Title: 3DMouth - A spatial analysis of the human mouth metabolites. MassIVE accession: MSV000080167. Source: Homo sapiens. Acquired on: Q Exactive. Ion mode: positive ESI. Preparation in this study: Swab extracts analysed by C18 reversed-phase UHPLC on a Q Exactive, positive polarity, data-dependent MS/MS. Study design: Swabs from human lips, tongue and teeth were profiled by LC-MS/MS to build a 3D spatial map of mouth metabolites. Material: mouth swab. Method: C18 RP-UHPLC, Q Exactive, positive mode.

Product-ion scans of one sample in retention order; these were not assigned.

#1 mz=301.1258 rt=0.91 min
102.092; I=100 | 123.117; I=29 | 128.108; I=4 | 203.025; I=4 | 214.058; I=57 | 278.898; I=3

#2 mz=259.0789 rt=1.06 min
84.961; I=6 | 88.931; I=3 | 121.037; I=3 | 149.025; I=3 | 155.072; I=5 | 185.016; I=4 | 187.060; I=4 | 190.887; I=3 | 203.025; I=4 | 214.062; I=5 | 235.953; I=4 | 237.912; I=18 | 255.921; I=5 | 259.079; I=100

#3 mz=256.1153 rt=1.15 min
84.961; I=16 | 89.061; I=22 | 100.077; I=14 | 107.072; I=17 | 149.071; I=100 | 150.074; I=30 | 193.098; I=30 | 194.103; I=6 | 200.922; I=15 | 204.934; I=6 | 218.931; I=6 | 228.917; I=7 | 234.952; I=41 | 250.941; I=13

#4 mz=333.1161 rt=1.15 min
92.111; I=3 | 140.070; I=18 | 175.009; I=3 | 205.089; I=3 | 333.116; I=100

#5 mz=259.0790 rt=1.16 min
78.901; I=16 | 84.961; I=33 | 100.078; I=15 | 187.059; I=21 | 194.946; I=21 | 237.889; I=18 | 237.912; I=100 | 253.885; I=30

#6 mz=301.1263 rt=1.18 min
84.961; I=15 | 89.061; I=12 | 94.062; I=7 | 214.062; I=100 | 215.064; I=8 | 256.885; I=8

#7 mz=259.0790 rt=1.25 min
84.961; I=6 | 140.864; I=3 | 155.071; I=8 | 217.030; I=4 | 236.951; I=3 | 237.912; I=11 | 244.079; I=3 | 259.079; I=100

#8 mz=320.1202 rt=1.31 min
127.109; I=91 | 149.026; I=96 | 192.818; I=100 | 314.881; I=100

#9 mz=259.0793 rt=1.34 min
84.961; I=8 | 217.961; I=5 | 225.026; I=4 | 235.043; I=5 | 236.951; I=4 | 237.912; I=18 | 247.036; I=4 | 259.079; I=100

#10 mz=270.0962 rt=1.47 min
84.961; I=13 | 100.077; I=3 | 102.972; I=3 | 123.085; I=3 | 123.094; I=12 | 188.081; I=4 | 192.913; I=7 | 210.924; I=4 | 214.061; I=3 | 248.880; I=2 | 248.903; I=8 | 265.126; I=2 | 266.913; I=6 | 270.096; I=100

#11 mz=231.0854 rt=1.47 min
84.961; I=15 | 102.971; I=2 | 155.976; I=2 | 171.067; I=3 | 192.913; I=7 | 204.935; I=2 | 208.958; I=15 | 210.923; I=5 | 212.953; I=2 | 213.139; I=2 | 213.924; I=2 | 214.062; I=9 | 231.089; I=100

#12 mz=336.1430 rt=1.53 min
214.060; I=4 | 336.143; I=100

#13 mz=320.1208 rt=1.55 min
129.054; I=22 | 214.062; I=73 | 232.073; I=100 | 261.133; I=24 | 278.899; I=26 | 303.098; I=25 | 303.146; I=20

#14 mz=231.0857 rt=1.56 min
84.961; I=14 | 102.971; I=3 | 120.982; I=3 | 155.977; I=3 | 176.941; I=2 | 192.914; I=9 | 194.943; I=2 | 204.935; I=2 | 208.960; I=15 | 210.924; I=7 | 212.953; I=3 | 214.062; I=7 | 222.947; I=2 | 231.089; I=100

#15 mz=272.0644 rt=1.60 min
84.961; I=16 | 123.092; I=71 | 124.097; I=6 | 150.104; I=6 | 192.914; I=13 | 210.924; I=14 | 220.908; I=7 | 238.918; I=4 | 248.880; I=4 | 248.904; I=12 | 254.132; I=4 | 256.148; I=8 | 266.916; I=4 | 272.064; I=100

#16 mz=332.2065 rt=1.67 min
84.961; I=20 | 90.994; I=17 | 101.060; I=17 | 114.094; I=26 | 123.093; I=100 | 134.963; I=19 | 147.086; I=18 | 173.083; I=25

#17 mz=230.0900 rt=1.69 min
84.960; I=100 | 120.982; I=11 | 127.052; I=9 | 129.056; I=10 | 155.976; I=10 | 190.812; I=9 | 192.914; I=51 | 201.955; I=9 | 208.956; I=73 | 210.924; I=51 | 214.059; I=63 | 220.909; I=12 | 226.970; I=12

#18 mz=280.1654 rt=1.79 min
88.076; I=100 | 89.061; I=4 | 89.080; I=7 | 103.040; I=4 | 149.025; I=15 | 150.028; I=3 | 175.087; I=22 | 176.093; I=4 | 193.100; I=70 | 194.101; I=10 | 219.080; I=8 | 237.091; I=5 | 256.912; I=3 | 280.166; I=23

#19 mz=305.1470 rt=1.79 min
124.008; I=11 | 139.074; I=11 | 145.076; I=100 | 172.035; I=12 | 189.051; I=14 | 189.066; I=61 | 201.167; I=11 | 208.060; I=17 | 210.922; I=11 | 253.884; I=44 | 261.778; I=11 | 269.228; I=13 | 287.241; I=22

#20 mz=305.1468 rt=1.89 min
90.979; I=13 | 129.924; I=14 | 145.076; I=86 | 146.078; I=15 | 201.166; I=27 | 208.061; I=100 | 259.083; I=17 | 259.245; I=14 | 275.853; I=17 | 287.240; I=27

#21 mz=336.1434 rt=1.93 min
123.093; I=20 | 222.057; I=39 | 240.068; I=29 | 250.053; I=25 | 265.064; I=33 | 290.058; I=40 | 308.072; I=100 | 319.121; I=21

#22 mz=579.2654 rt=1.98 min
214.059; I=18 | 301.095; I=6 | 301.127; I=100 | 302.130; I=18

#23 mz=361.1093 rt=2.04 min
86.098; I=3 | 140.069; I=2 | 187.060; I=1 | 232.930; I=1 | 259.082; I=2 | 289.094; I=7 | 346.080; I=2 | 361.110; I=100

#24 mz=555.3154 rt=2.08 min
145.074; I=14 | 189.064; I=6 | 289.152; I=100 | 290.155; I=17

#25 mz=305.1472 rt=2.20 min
88.077; I=1 | 100.076; I=9 | 101.080; I=4 | 123.082; I=1 | 126.089; I=1 | 170.117; I=7 | 175.054; I=1 | 198.113; I=14 | 199.117; I=1 | 201.165; I=1 | 204.052; I=1 | 253.884; I=2 | 287.243; I=4 | 305.147; I=100

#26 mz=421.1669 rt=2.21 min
123.093; I=2 | 140.070; I=10 | 349.150; I=2 | 375.169; I=2 | 421.167; I=100

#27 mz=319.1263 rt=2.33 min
88.077; I=30 | 117.074; I=27 | 125.061; I=23 | 126.093; I=44 | 134.133; I=20 | 153.028; I=24 | 155.071; I=51 | 171.067; I=100 | 193.100; I=44 | 209.107; I=34 | 213.171; I=20 | 231.079; I=28

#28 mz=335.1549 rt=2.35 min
101.061; I=2 | 117.920; I=2 | 174.000; I=2 | 181.064; I=3 | 213.065; I=2 | 215.131; I=2 | 289.037; I=14 | 335.156; I=100

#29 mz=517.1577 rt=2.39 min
301.059; I=100 | 302.063; I=15 | 319.070; I=34 | 320.073; I=5

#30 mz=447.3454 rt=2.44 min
151.088; I=6 | 229.041; I=4 | 273.067; I=3 | 301.028; I=5 | 301.059; I=100 | 302.066; I=10 | 319.070; I=39 | 320.077; I=3

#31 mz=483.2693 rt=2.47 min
83.086; I=21 | 149.071; I=12 | 167.081; I=100 | 168.085; I=10 | 249.160; I=13

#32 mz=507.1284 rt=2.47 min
239.089; I=10 | 240.092; I=7 | 273.064; I=4 | 291.030; I=40 | 292.033; I=4 | 293.033; I=10 | 309.041; I=100 | 310.044; I=13 | 311.038; I=25 | 507.130; I=4

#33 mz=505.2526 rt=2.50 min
145.074; I=4 | 239.089; I=100 | 240.092; I=14 | 289.152; I=24 | 290.155; I=5 | 291.031; I=8 | 309.041; I=21

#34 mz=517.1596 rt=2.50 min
89.061; I=11 | 103.040; I=4 | 182.192; I=4 | 223.042; I=5 | 239.092; I=9 | 275.065; I=11 | 293.071; I=23 | 299.068; I=4 | 301.059; I=100 | 302.062; I=16 | 319.076; I=30 | 353.096; I=8 | 371.106; I=5 | 387.062; I=4

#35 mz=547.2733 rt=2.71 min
214.059; I=33 | 215.062; I=4 | 287.148; I=100 | 288.151; I=17

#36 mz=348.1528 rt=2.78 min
147.050; I=2 | 157.084; I=3 | 175.045; I=17 | 176.046; I=2 | 188.079; I=24 | 189.083; I=2 | 193.056; I=2 | 202.107; I=2 | 214.059; I=3 | 232.069; I=46 | 233.073; I=6 | 331.126; I=3 | 348.153; I=100

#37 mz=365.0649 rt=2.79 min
84.960; I=7 | 100.991; I=6 | 119.002; I=14 | 137.012; I=8 | 145.017; I=9 | 163.028; I=96 | 164.031; I=5 | 181.038; I=27 | 191.023; I=100 | 192.026; I=7 | 209.033; I=19 | 365.065; I=37

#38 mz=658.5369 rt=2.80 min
135.947; I=16 | 153.958; I=14 | 175.977; I=52 | 177.994; I=5 | 193.989; I=7 | 196.005; I=5 | 204.974; I=16 | 205.987; I=100 | 219.008; I=5 | 223.998; I=15 | 266.045; I=42 | 351.054; I=13 | 379.049; I=18 | 380.042; I=12

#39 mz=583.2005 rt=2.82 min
303.095; I=100 | 304.098; I=17

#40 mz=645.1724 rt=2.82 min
119.002; I=6 | 145.017; I=7 | 163.028; I=63 | 181.038; I=17 | 191.023; I=96 | 192.026; I=6 | 209.033; I=17 | 365.066; I=100 | 366.069; I=19 | 383.076; I=19 | 384.079; I=3

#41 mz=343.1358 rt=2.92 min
89.061; I=2 | 123.092; I=8 | 124.097; I=1 | 149.073; I=4 | 150.076; I=1 | 151.087; I=3 | 155.072; I=1 | 166.100; I=1 | 171.067; I=1 | 192.080; I=1 | 299.154; I=1 | 343.136; I=100

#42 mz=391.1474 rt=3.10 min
149.023; I=58 | 150.027; I=5 | 155.070; I=4 | 167.034; I=6 | 173.081; I=3 | 261.132; I=2 | 319.116; I=2 | 347.158; I=5 | 349.187; I=3 | 391.147; I=100

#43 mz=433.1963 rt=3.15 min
83.050; I=6 | 111.044; I=12 | 127.076; I=4 | 129.055; I=5 | 155.070; I=100 | 156.074; I=10 | 173.081; I=19 | 217.107; I=16 | 389.180; I=9

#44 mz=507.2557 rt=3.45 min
123.093; I=1 | 507.257; I=100

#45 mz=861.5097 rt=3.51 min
259.082; I=1 | 861.502; I=100

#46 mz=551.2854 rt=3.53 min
550.281; I=5 | 551.284; I=100

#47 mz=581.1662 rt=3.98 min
155.070; I=9 | 163.028; I=22 | 181.038; I=6 | 207.054; I=4 | 251.080; I=100 | 252.083; I=10 | 255.054; I=5 | 259.107; I=6 | 273.064; I=22 | 291.075; I=4 | 317.090; I=5 | 361.117; I=60 | 362.120; I=11 | 581.167; I=18

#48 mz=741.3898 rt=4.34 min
83.050; I=6 | 89.060; I=26 | 111.044; I=17 | 133.086; I=13 | 137.060; I=7 | 155.070; I=100 | 156.074; I=9 | 173.081; I=37 | 199.096; I=6 | 217.107; I=28 | 261.133; I=13 | 389.180; I=10 | 433.207; I=7 | 477.233; I=6

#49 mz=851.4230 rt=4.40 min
89.060; I=1 | 155.070; I=1 | 173.081; I=1 | 851.424; I=100

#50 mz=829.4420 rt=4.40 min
83.050; I=7 | 89.060; I=32 | 111.044; I=17 | 133.086; I=16 | 137.060; I=9 | 155.070; I=100 | 156.073; I=9 | 173.081; I=38 | 199.096; I=6 | 217.107; I=27 | 261.133; I=15 | 389.180; I=9 | 433.206; I=7 | 477.232; I=6

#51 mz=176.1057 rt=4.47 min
82.053; I=65 | 83.061; I=4 | 93.045; I=6 | 94.053; I=15 | 95.061; I=28 | 108.069; I=13 | 119.049; I=6 | 120.056; I=9 | 134.071; I=43 | 135.079; I=90 | 136.083; I=8 | 153.090; I=7 | 161.082; I=16 | 176.106; I=100

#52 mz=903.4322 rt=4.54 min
111.044; I=17 | 149.071; I=17 | 155.070; I=100 | 156.076; I=9 | 173.081; I=32 | 193.097; I=23 | 213.102; I=8 | 217.107; I=42 | 259.108; I=36 | 261.133; I=12 | 365.170; I=21 | 389.181; I=8 | 433.207; I=24 | 649.306; I=12

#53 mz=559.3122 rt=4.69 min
83.086; I=7 | 103.076; I=4 | 111.092; I=3 | 123.092; I=16 | 128.118; I=4 | 149.071; I=17 | 155.070; I=3 | 167.082; I=100 | 168.085; I=10 | 315.145; I=6 | 359.135; I=45 | 360.138; I=10 | 441.213; I=9 | 442.216; I=3

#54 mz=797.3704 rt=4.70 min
111.044; I=18 | 149.071; I=9 | 155.070; I=100 | 156.076; I=12 | 173.081; I=27 | 193.097; I=17 | 213.102; I=8 | 217.107; I=26 | 231.117; I=12 | 259.108; I=48 | 260.110; I=8 | 303.134; I=12 | 433.205; I=9 | 797.370; I=22

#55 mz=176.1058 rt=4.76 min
82.053; I=52 | 83.061; I=5 | 93.045; I=5 | 94.053; I=10 | 95.061; I=22 | 108.068; I=10 | 120.056; I=8 | 134.071; I=33 | 135.079; I=73 | 136.082; I=6 | 149.023; I=100 | 150.027; I=6 | 161.082; I=11 | 176.106; I=79

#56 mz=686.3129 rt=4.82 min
111.044; I=16 | 155.070; I=100 | 156.074; I=10 | 173.081; I=42 | 217.107; I=52 | 219.076; I=74 | 220.080; I=10 | 261.133; I=21 | 281.113; I=13 | 389.180; I=29 | 433.206; I=14 | 435.175; I=11 | 669.286; I=23 | 670.290; I=11

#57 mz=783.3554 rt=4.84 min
111.044; I=40 | 129.056; I=20 | 149.073; I=13 | 155.070; I=100 | 173.081; I=48 | 185.081; I=14 | 217.107; I=44 | 219.077; I=10 | 259.107; I=20 | 401.181; I=19 | 433.207; I=20 | 617.280; I=28 | 618.283; I=11 | 783.354; I=14

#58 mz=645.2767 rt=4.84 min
89.060; I=40 | 103.076; I=24 | 111.046; I=31 | 125.061; I=16 | 149.071; I=44 | 155.070; I=100 | 173.081; I=46 | 193.100; I=34 | 217.107; I=62 | 219.077; I=60 | 259.108; I=26 | 281.118; I=16 | 323.119; I=17 | 365.172; I=38

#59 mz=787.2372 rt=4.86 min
155.072; I=21 | 163.030; I=13 | 173.081; I=7 | 217.111; I=10 | 219.076; I=7 | 251.080; I=96 | 252.088; I=7 | 255.058; I=8 | 273.064; I=30 | 317.097; I=6 | 361.117; I=100 | 362.121; I=13 | 471.154; I=20 | 787.235; I=22

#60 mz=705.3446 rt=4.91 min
83.050; I=6 | 84.045; I=6 | 111.044; I=14 | 129.055; I=4 | 155.070; I=100 | 156.073; I=9 | 173.081; I=28 | 217.107; I=34 | 218.110; I=4 | 389.180; I=6 | 433.207; I=4 | 605.280; I=11 | 649.306; I=36 | 650.310; I=14

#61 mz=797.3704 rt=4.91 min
111.044; I=21 | 149.071; I=9 | 155.070; I=100 | 156.074; I=7 | 173.081; I=26 | 193.097; I=15 | 217.107; I=24 | 231.113; I=15 | 259.108; I=53 | 260.111; I=9 | 303.134; I=14 | 365.170; I=8 | 433.207; I=8 | 797.370; I=15

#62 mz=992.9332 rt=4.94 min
155.070; I=21 | 251.080; I=8 | 273.064; I=5 | 322.117; I=7 | 344.130; I=100 | 345.133; I=12 | 361.117; I=4

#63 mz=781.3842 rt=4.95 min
83.050; I=6 | 89.060; I=8 | 111.044; I=15 | 127.075; I=4 | 129.055; I=5 | 133.086; I=4 | 137.060; I=4 | 155.070; I=100 | 156.074; I=8 | 173.081; I=33 | 217.107; I=29 | 261.133; I=7 | 389.180; I=6 | 433.207; I=6

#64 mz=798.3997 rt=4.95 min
83.050; I=6 | 89.060; I=7 | 111.044; I=17 | 155.070; I=100 | 156.074; I=11 | 173.081; I=35 | 217.107; I=31 | 259.108; I=14 | 261.133; I=7 | 389.180; I=7 | 433.207; I=8 | 649.307; I=5 | 781.384; I=15 | 782.388; I=8

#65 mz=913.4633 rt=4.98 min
83.050; I=7 | 89.060; I=15 | 111.044; I=17 | 127.075; I=5 | 133.086; I=7 | 137.060; I=6 | 155.070; I=100 | 156.074; I=9 | 173.081; I=35 | 199.096; I=5 | 217.107; I=29 | 261.133; I=10 | 389.180; I=6 | 433.207; I=7

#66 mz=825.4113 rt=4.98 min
83.050; I=7 | 89.060; I=10 | 111.044; I=16 | 127.076; I=4 | 129.055; I=5 | 137.060; I=4 | 155.070; I=100 | 156.074; I=8 | 173.081; I=34 | 199.096; I=5 | 217.107; I=28 | 261.133; I=9 | 389.180; I=6 | 433.206; I=7

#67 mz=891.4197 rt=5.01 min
155.070; I=2 | 891.419; I=100

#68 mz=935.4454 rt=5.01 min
155.070; I=1 | 173.083; I=1 | 251.085; I=1 | 273.064; I=1 | 719.358; I=1 | 935.446; I=100

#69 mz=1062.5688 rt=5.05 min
83.050; I=6 | 89.060; I=21 | 111.044; I=16 | 133.086; I=10 | 137.060; I=9 | 155.070; I=100 | 156.074; I=7 | 173.081; I=37 | 181.086; I=5 | 199.096; I=7 | 217.107; I=28 | 261.133; I=14 | 389.180; I=7 | 433.207; I=8

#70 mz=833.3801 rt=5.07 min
83.050; I=8 | 101.060; I=5 | 111.044; I=42 | 129.055; I=18 | 147.065; I=5 | 155.070; I=100 | 156.073; I=9 | 173.081; I=40 | 175.075; I=5 | 217.107; I=38 | 229.107; I=13 | 389.180; I=8 | 433.207; I=12 | 833.378; I=51

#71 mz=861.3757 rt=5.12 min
111.044; I=22 | 149.071; I=35 | 155.070; I=100 | 173.081; I=23 | 175.087; I=8 | 193.097; I=28 | 217.107; I=32 | 219.076; I=42 | 241.097; I=8 | 259.108; I=29 | 303.134; I=8 | 365.170; I=26 | 433.207; I=12 | 861.376; I=10

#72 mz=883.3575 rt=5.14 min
103.077; I=1 | 111.045; I=1 | 155.072; I=5 | 173.083; I=2 | 217.111; I=2 | 219.079; I=1 | 405.169; I=1 | 561.262; I=1 | 709.314; I=2 | 717.297; I=1 | 735.292; I=2 | 839.379; I=1 | 883.357; I=100

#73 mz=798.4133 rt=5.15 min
111.044; I=14 | 137.060; I=5 | 155.070; I=100 | 156.074; I=8 | 173.081; I=32 | 217.107; I=26 | 261.133; I=13 | 389.180; I=7 | 433.206; I=17 | 434.212; I=5 | 477.234; I=5 | 649.307; I=9 | 693.333; I=16 | 694.334; I=6

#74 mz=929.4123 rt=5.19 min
83.050; I=6 | 111.044; I=17 | 129.055; I=5 | 155.070; I=100 | 156.073; I=8 | 173.081; I=30 | 217.107; I=37 | 219.076; I=40 | 220.080; I=5 | 261.133; I=8 | 281.113; I=6 | 389.180; I=6 | 433.207; I=15 | 649.306; I=6

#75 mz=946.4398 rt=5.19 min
111.044; I=16 | 155.070; I=100 | 156.073; I=8 | 173.081; I=30 | 217.107; I=45 | 219.076; I=45 | 261.133; I=10 | 281.113; I=9 | 389.181; I=7 | 433.207; I=23 | 435.174; I=6 | 649.306; I=11 | 929.412; I=9 | 930.414; I=6

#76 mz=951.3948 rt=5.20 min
155.072; I=1 | 173.082; I=1 | 217.108; I=1 | 777.368; I=1 | 907.405; I=2 | 908.402; I=1 | 951.394; I=100

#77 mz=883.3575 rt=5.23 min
111.045; I=3 | 155.070; I=17 | 173.081; I=6 | 217.107; I=6 | 219.080; I=6 | 261.133; I=2 | 389.181; I=2 | 433.205; I=3 | 435.184; I=1 | 605.293; I=1 | 709.312; I=2 | 717.292; I=1 | 735.308; I=1 | 883.357; I=100

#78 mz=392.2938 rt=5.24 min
149.023; I=35 | 150.027; I=8 | 155.070; I=3 | 167.034; I=3 | 293.186; I=2 | 310.216; I=63 | 311.220; I=18 | 392.294; I=100

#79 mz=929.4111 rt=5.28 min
83.050; I=6 | 89.060; I=10 | 111.044; I=18 | 127.077; I=4 | 129.056; I=5 | 155.070; I=100 | 156.074; I=6 | 173.081; I=33 | 217.107; I=39 | 219.077; I=18 | 261.138; I=9 | 389.180; I=6 | 433.207; I=13 | 649.307; I=7

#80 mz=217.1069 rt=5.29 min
83.050; I=15 | 85.066; I=3 | 89.061; I=11 | 101.060; I=16 | 111.044; I=59 | 112.049; I=5 | 127.077; I=4 | 129.055; I=26 | 155.070; I=100 | 156.074; I=10 | 173.081; I=96 | 174.084; I=9 | 199.099; I=10 | 217.110; I=85

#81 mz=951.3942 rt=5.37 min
155.070; I=1 | 759.343; I=1 | 777.358; I=1 | 907.405; I=2 | 908.403; I=1 | 951.394; I=100

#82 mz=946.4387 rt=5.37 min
111.044; I=18 | 155.070; I=100 | 156.074; I=8 | 173.081; I=30 | 217.107; I=40 | 219.076; I=47 | 261.133; I=9 | 281.113; I=8 | 325.139; I=7 | 389.180; I=7 | 433.207; I=20 | 435.174; I=6 | 649.306; I=9 | 929.412; I=6

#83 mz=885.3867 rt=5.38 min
111.044; I=16 | 155.070; I=100 | 156.074; I=8 | 173.081; I=34 | 217.107; I=39 | 219.076; I=45 | 220.080; I=6 | 261.133; I=10 | 281.113; I=7 | 325.139; I=7 | 389.180; I=13 | 433.207; I=14 | 435.175; I=7 | 605.280; I=7

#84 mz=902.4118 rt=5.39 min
111.044; I=14 | 155.070; I=100 | 156.074; I=8 | 173.081; I=36 | 217.107; I=43 | 219.076; I=49 | 261.133; I=12 | 281.113; I=8 | 325.139; I=8 | 389.180; I=17 | 433.207; I=16 | 435.175; I=8 | 605.280; I=9 | 885.386; I=12

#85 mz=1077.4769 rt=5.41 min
111.044; I=21 | 149.071; I=28 | 155.070; I=100 | 156.076; I=7 | 173.081; I=28 | 175.087; I=8 | 193.097; I=23 | 213.102; I=9 | 217.107; I=32 | 219.076; I=35 | 259.108; I=33 | 261.133; I=8 | 365.171; I=19 | 433.207; I=13

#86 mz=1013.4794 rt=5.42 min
83.050; I=8 | 111.044; I=20 | 149.073; I=9 | 155.070; I=100 | 156.074; I=8 | 173.081; I=25 | 193.097; I=13 | 217.107; I=21 | 231.113; I=12 | 241.097; I=7 | 251.080; I=12 | 259.108; I=43 | 303.134; I=14 | 361.117; I=15

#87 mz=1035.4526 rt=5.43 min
111.038; I=3 | 111.046; I=8 | 111.093; I=4 | 149.072; I=5 | 155.070; I=46 | 156.075; I=9 | 173.082; I=17 | 193.100; I=11 | 217.107; I=19 | 219.080; I=10 | 220.082; I=3 | 259.113; I=3 | 434.210; I=3 | 1035.452; I=100

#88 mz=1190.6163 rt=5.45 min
83.050; I=6 | 89.060; I=12 | 111.044; I=15 | 129.055; I=5 | 133.086; I=7 | 137.060; I=7 | 155.070; I=100 | 156.074; I=8 | 173.081; I=34 | 199.096; I=6 | 217.107; I=28 | 261.133; I=10 | 389.180; I=7 | 433.207; I=8

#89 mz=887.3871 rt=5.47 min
155.070; I=1 | 887.388; I=100

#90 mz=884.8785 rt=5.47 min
83.050; I=7 | 111.044; I=15 | 155.070; I=100 | 156.074; I=31 | 157.075; I=8 | 173.081; I=19 | 217.107; I=19 | 218.110; I=9 | 251.080; I=10 | 452.180; I=69 | 452.682; I=38 | 453.183; I=14 | 867.411; I=28 | 868.414; I=10

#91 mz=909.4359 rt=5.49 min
83.050; I=6 | 111.044; I=15 | 127.075; I=4 | 129.055; I=4 | 155.070; I=100 | 156.074; I=9 | 173.081; I=26 | 217.107; I=24 | 261.133; I=6 | 389.180; I=5 | 433.207; I=7 | 865.405; I=4 | 909.433; I=4
